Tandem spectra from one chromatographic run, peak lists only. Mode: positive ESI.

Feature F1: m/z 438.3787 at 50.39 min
133.0200(100)
89.0970(74)
239.1071(48)
177.0861(41)
421.2640(37)
362.1900(35)
70.9550(34)
97.0350(33)
56.9781(30)
263.9000(26)
337.7260(25)
88.0880(23)
421.6971(22)
378.2660(21)

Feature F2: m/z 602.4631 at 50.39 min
102.1400(100)
412.9330(13)
427.6800(13)
87.9601(10)
385.0050(9)
399.7420(8)
121.0140(8)
341.1160(8)
211.0910(8)
102.8601(8)
455.0360(7)
135.0191(7)
469.7080(7)
119.0921(7)

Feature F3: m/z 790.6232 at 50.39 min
184.0850(100)
185.0730(22)
491.2430(10)
141.9170(8)
270.2941(8)
305.2080(8)
506.2821(8)
649.6550(7)
385.0791(7)
772.1820(6)
372.2470(6)
666.6000(6)
163.8110(5)
285.0480(5)

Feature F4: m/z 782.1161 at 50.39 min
184.0701(100)
88.1080(41)
552.9210(27)
510.8510(9)
525.8560(8)
585.0630(5)
86.0920(5)
468.9370(5)

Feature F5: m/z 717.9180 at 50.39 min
512.8900(100)
428.7770(94)
523.8860(88)
580.9340(80)
470.8560(73)
495.8230(52)
386.7040(49)
607.9330(42)
442.7751(39)
565.8591(39)
400.7531(39)
544.9150(37)
358.7940(36)
484.7590(34)

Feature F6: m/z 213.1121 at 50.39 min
69.0160(100)
99.0460(65)
126.0630(51)
54.9000(50)
141.0730(44)
56.9380(38)
95.0520(26)
157.1461(25)
79.0020(22)
125.0770(18)
185.0991(16)
139.0920(15)
97.1111(15)
111.0850(15)

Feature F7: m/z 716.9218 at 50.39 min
579.9260(100)
512.0010(91)
469.9080(85)
385.8221(72)
427.7621(70)
515.8940(53)
607.0420(47)
384.8180(38)
426.7150(35)
400.7650(34)
357.6740(31)
484.6540(30)
442.6750(29)
510.7740(28)

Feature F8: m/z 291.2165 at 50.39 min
121.0530(100)
56.9350(65)
196.9900(31)
179.1150(26)
69.0590(24)
137.0171(19)
70.9791(18)
273.1290(16)
104.9920(15)
175.0530(12)
109.1110(11)
59.0381(11)
189.1480(11)
207.1670(10)

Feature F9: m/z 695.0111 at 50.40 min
239.0331(100)
225.0860(68)
295.1820(68)
369.0861(50)
221.0511(45)
299.2710(44)
166.9200(31)
298.8730(26)
149.0220(25)
556.0190(24)
513.9041(14)
472.0811(14)
313.0790(13)
587.8951(12)

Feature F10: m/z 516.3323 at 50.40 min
102.0780(100)
89.0980(14)
355.2390(13)
119.0870(11)
327.2670(6)
498.1260(5)
85.0450(5)

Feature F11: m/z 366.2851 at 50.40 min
88.0530(100)
101.1270(69)
56.9731(35)
111.1121(22)
58.9090(20)
101.8981(18)
69.0620(15)
83.1131(14)
89.1220(14)
114.9971(13)
85.1001(13)
97.0270(12)
204.1471(11)
348.2550(11)

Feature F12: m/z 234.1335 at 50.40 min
56.9551(100)
179.0820(82)
123.0520(10)
217.2391(8)
101.1060(5)
109.0730(5)
219.1290(5)

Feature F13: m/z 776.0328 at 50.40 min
513.9120(100)
549.8530(93)
102.0330(84)
545.9480(70)
609.0261(55)
428.9580(49)
508.0110(45)
718.9490(42)
582.0050(41)
401.6920(38)
517.7040(36)
522.8990(34)
299.1350(32)
513.0580(32)

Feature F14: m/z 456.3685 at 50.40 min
102.1360(100)
88.0111(15)
73.9171(11)
59.0090(6)
354.7551(6)
230.8890(5)

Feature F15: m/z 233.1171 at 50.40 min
56.9680(100)
95.0560(56)
177.0310(38)
107.0130(38)
158.9420(34)
104.9250(34)
135.0001(33)
215.0090(32)
69.0600(30)
54.9380(28)
58.9481(28)
120.9890(25)
145.1031(24)
66.9910(22)

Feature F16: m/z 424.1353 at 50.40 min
99.0310(100)
353.7370(41)
102.1340(21)
381.9351(13)
89.0780(12)
101.0840(10)
88.0800(9)
69.0620(8)
239.1140(8)
56.9350(7)
133.0450(6)
244.1141(6)
354.2830(5)
353.1990(5)

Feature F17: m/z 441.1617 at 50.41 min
88.0981(100)
371.6510(49)
99.0461(41)
102.1400(27)
100.0400(23)
59.0220(15)
372.1450(9)
356.7430(8)
117.0660(8)
353.0600(8)
60.0050(7)
56.8930(7)
356.3000(6)
358.0020(6)

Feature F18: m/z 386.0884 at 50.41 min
357.7570(100)
225.0760(62)
226.0370(53)
239.0350(23)
222.1021(22)
221.1431(22)
299.9810(22)
240.1250(20)
74.0010(17)
166.9730(16)
148.9870(15)
296.1991(13)
226.9460(13)
73.0110(13)

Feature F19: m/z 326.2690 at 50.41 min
242.0441(100)
59.0450(50)
121.0130(18)
56.9630(14)
182.9931(11)
71.0320(11)
85.0791(8)
117.0490(7)
284.1160(6)
94.8750(6)
223.7900(6)
164.9530(5)
102.0330(5)
89.0620(5)

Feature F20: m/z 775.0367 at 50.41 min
315.2841(100)
714.9261(45)
510.0580(39)
314.2820(35)
467.7360(34)
577.9841(33)
513.9841(32)
383.8190(23)
605.0780(22)
542.1220(20)
184.1510(15)
590.9230(14)
398.7050(13)
483.8150(12)

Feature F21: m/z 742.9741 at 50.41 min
537.8140(100)
510.8070(96)
620.0350(92)
468.7061(72)
411.7200(50)
495.8751(47)
619.7130(38)
453.8290(32)
184.2200(29)
453.4750(25)
619.1221(23)
577.8391(17)
513.8391(17)
683.1461(17)

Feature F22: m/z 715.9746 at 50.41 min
510.8411(100)
426.7180(92)
468.9001(79)
384.9990(56)
578.9870(51)
606.0420(41)
543.0150(39)
514.9570(37)
356.7981(25)
564.0110(24)
483.9391(19)
564.7560(18)
521.8050(18)
441.7961(18)

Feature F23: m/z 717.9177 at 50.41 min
183.9700(100)
609.1611(85)
428.6580(70)
566.8801(63)
387.8220(63)
510.9231(56)
524.7150(56)
369.0860(55)
429.7891(53)
581.8300(44)
444.8570(43)
658.8760(43)
546.0440(42)
702.1791(40)

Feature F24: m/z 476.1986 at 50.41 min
88.0041(100)
142.0531(76)
240.0931(63)
227.0331(58)
301.0610(54)
298.1060(53)
223.0501(53)
372.1200(51)
296.0700(46)
300.0760(44)
148.9721(42)
239.0540(41)
241.2320(37)
228.0880(36)

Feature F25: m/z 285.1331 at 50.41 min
144.0280(100)
99.0250(89)
143.0390(69)
269.0170(63)
56.9631(57)
142.1030(51)
54.9490(46)
85.0490(42)
71.0051(38)
89.0080(36)
62.9291(33)
243.2300(30)
270.7791(30)
88.0000(27)

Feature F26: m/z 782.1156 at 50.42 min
184.0470(100)
88.0701(22)
554.9150(12)
586.8890(5)
86.0380(4)

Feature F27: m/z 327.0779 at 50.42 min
239.0500(100)
221.0341(78)
225.0681(31)
99.0120(14)
73.0641(9)
226.8851(8)
91.0530(7)
56.9460(7)
234.0740(7)
310.1411(6)
102.0530(5)

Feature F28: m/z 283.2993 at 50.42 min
142.0450(100)
88.0940(38)
54.9411(10)

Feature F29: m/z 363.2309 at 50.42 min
148.9310(100)
102.0591(60)
56.9341(27)
251.0220(9)

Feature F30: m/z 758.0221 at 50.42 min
184.0450(100)
299.0370(63)
358.9030(33)
355.1270(22)
414.9861(17)
281.0900(13)
167.0211(12)
468.8590(12)
428.9610(11)
525.8821(11)
503.1880(11)
239.2350(10)
511.0190(9)
356.7850(9)

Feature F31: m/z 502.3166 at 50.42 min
88.0281(100)
102.1280(15)
308.2750(8)
74.0790(5)

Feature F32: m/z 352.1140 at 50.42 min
99.0301(100)
102.0531(10)
101.1150(6)

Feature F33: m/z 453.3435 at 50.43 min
435.2851(100)
102.1230(97)
210.2381(39)
355.8061(22)
209.1930(22)
100.0700(19)
226.0280(15)
392.9391(13)
343.1560(12)
435.7130(12)
326.2780(11)
336.2780(11)
133.0731(10)
88.1210(10)

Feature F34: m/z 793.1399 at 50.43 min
102.0310(100)
549.9241(23)
507.7800(16)
582.3030(14)
147.1170(13)
184.2060(13)
592.8620(11)
652.2961(11)
767.2500(10)
588.7270(10)
733.2010(10)
465.9430(10)
465.5270(9)
183.8210(7)

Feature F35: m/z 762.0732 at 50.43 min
183.9891(100)
88.0250(75)
618.0920(22)
357.2360(21)
359.1410(19)
361.1051(17)
347.1530(16)
356.8981(15)
418.7350(14)
346.1440(13)
452.8560(13)
300.9710(13)
604.1780(13)
284.9100(12)

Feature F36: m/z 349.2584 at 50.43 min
102.1220(100)
147.0450(39)
88.0861(23)
228.8370(17)
148.9541(14)
57.0141(9)
260.8961(5)
70.9170(5)
113.0930(5)
163.0520(5)
81.0380(4)
331.1991(4)
111.0410(4)
119.1401(4)

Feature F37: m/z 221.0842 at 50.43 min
149.0361(100)
91.0860(20)
72.9830(19)
93.0151(10)
177.0531(6)
75.0270(6)
209.0711(5)
163.0970(5)
120.9901(5)
56.9870(4)

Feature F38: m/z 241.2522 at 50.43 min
102.1420(100)
69.0030(81)
56.9360(63)
104.9660(62)
95.0180(61)
223.0690(50)
110.9920(39)
185.1020(35)
97.0001(34)
121.1570(30)
107.1370(27)
114.0650(24)
112.9830(23)
157.0670(23)

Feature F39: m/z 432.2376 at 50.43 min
119.0411(100)
135.0390(25)
74.0171(10)
73.0281(10)
98.8621(9)
159.0830(9)
128.9110(8)
102.0230(7)
362.1190(7)
414.3141(6)
415.4841(6)
80.9721(5)
301.3091(4)

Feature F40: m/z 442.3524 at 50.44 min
88.0660(100)
99.0810(38)
58.9970(24)
99.9680(21)
352.9090(17)
353.2270(12)
117.0320(12)
400.6680(8)
356.8010(6)
372.3521(6)
385.0140(5)
59.9680(5)
401.2880(5)
400.0640(5)

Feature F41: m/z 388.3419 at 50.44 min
128.9931(100)
147.0450(67)
111.0160(66)
71.0260(23)
100.9950(22)
56.9941(15)
355.1521(12)
354.7920(11)
299.7490(10)
284.9680(9)
226.9870(8)
102.1391(8)
88.0680(7)
360.7191(7)

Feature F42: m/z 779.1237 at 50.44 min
88.0550(100)
581.9850(91)
718.8871(71)
608.9660(44)
102.0930(37)
512.7891(34)
103.0790(30)
386.8860(30)
549.7111(29)
387.7141(28)
486.8260(26)
445.4680(26)
544.9091(24)
556.0620(24)

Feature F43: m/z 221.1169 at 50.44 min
73.0581(100)
91.0670(91)
74.0550(49)
91.9510(47)
180.1451(11)
88.0571(9)
165.9381(8)
87.0441(7)
57.0830(6)
138.0030(5)
207.9821(5)
93.0500(5)
101.0051(5)
74.9960(4)

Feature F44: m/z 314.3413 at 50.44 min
91.0181(100)
225.1610(74)
92.0311(67)
54.9411(59)
149.0380(46)
149.9250(35)
81.0561(34)
56.9710(8)

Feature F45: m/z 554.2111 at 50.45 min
385.7670(100)
427.8210(83)
384.6940(28)
470.0950(25)
469.7331(23)
357.6770(19)
426.7061(18)
223.0970(17)
355.0031(16)
453.4510(13)
385.0870(12)
239.0370(11)
512.0461(11)
511.7110(10)

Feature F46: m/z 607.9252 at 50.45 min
356.0690(100)
355.0850(51)
299.0900(19)
510.7720(18)
221.0770(12)
239.0471(11)
542.8880(10)
73.0441(10)
285.9750(10)
300.0551(9)
420.9150(9)
356.7681(6)
149.1391(6)
416.2470(5)

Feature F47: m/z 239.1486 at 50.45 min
237.1370(100)
56.9360(58)
58.9140(40)
95.0300(32)
107.0071(29)
104.9580(29)
135.1320(22)
148.9301(22)
161.1190(22)
67.0010(21)
181.0770(21)
119.0140(20)
219.0560(20)
137.1450(19)

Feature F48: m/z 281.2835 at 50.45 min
267.0130(100)
56.9770(61)
151.0391(39)
91.0890(38)
81.0110(36)
73.0630(36)
239.0100(31)
96.9790(31)
109.1490(30)
69.0741(27)
149.0850(26)
95.0930(25)
264.7970(23)
149.9620(23)

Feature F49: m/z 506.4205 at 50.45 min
88.0220(100)
386.1360(6)
150.9670(5)
478.7410(4)
343.2761(4)

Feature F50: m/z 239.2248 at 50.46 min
221.0480(100)
91.0820(87)
72.9760(60)
56.9351(51)
105.0751(42)
89.0720(41)
109.0191(20)
69.0160(18)
95.0110(18)
122.9450(18)
197.1490(16)
151.1330(15)
54.9080(13)
133.0340(12)

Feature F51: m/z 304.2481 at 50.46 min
111.1290(100)
69.0131(43)
113.0070(13)
99.0920(12)
215.0150(7)
83.0260(6)
70.9720(5)
142.9520(5)
109.1120(4)
199.1511(4)
72.9361(4)

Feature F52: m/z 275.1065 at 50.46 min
105.0751(100)
197.0020(40)
56.9851(37)
257.1541(24)
94.9680(23)
121.0240(19)
123.0480(17)
136.9881(16)
89.0070(14)
135.1750(14)
54.9851(14)
68.9941(14)
132.9081(13)
215.0550(12)

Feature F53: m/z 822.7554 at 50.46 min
184.0710(100)
550.5280(55)
523.6191(26)
551.4750(23)
654.5941(20)
81.0361(19)
552.6901(18)
553.1150(16)
640.7460(14)
549.6720(12)
578.5620(11)
524.6830(11)
83.0811(11)
509.1950(10)

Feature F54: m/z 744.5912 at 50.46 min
184.1070(100)
603.5250(19)
621.9700(17)
539.9700(14)
512.7880(9)
621.5081(8)
413.8730(8)
469.5140(7)
497.6970(7)
603.8541(6)
538.8780(6)
526.7800(5)
484.9320(5)
442.4671(5)

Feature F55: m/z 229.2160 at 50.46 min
100.0350(100)
68.9631(11)
114.1281(10)
54.9930(6)
115.0021(6)

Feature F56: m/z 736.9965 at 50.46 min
102.0490(100)
553.0491(57)
468.8290(50)
510.8980(48)
658.9990(40)
384.7461(23)
441.6860(23)
103.0630(18)
426.9480(17)
525.7211(17)
440.7990(16)
584.9980(15)
525.0600(15)
483.9090(12)

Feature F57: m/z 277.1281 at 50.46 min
235.0980(100)
57.0521(65)
221.0520(51)
156.9970(30)
137.1000(19)
217.1170(19)
171.1200(18)
177.1730(17)
159.0610(17)
164.9200(15)
133.0450(13)
183.0090(12)
161.0230(11)
249.2080(11)

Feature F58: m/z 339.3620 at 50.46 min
56.9941(100)
83.0700(81)
322.3680(70)
111.1310(59)
69.0321(56)
81.0860(54)
304.2920(50)
109.0061(49)
70.9881(47)
54.9670(33)
121.0530(32)
135.1410(31)
128.0800(30)
85.0510(29)

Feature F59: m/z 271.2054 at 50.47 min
142.1050(100)
56.9501(62)
130.1320(59)
69.0400(54)
54.9720(51)
99.0540(43)
95.0831(40)
211.1531(36)
229.0130(33)
85.1191(30)
71.0440(30)
123.0400(27)
111.0721(26)
97.0261(24)

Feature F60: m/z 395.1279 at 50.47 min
121.0090(100)
225.0430(85)
71.0260(74)
301.2681(61)
353.0320(53)
57.0671(50)
85.0220(38)
104.9040(37)
88.1050(36)
366.9830(36)
102.0640(34)
196.9910(31)
353.4290(25)
125.0670(23)

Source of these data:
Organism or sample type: Homo sapiens
Instrument: Orbitrap Eclipse
Material: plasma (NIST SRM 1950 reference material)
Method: MS/MS in quadrupole linear ion trap
Study: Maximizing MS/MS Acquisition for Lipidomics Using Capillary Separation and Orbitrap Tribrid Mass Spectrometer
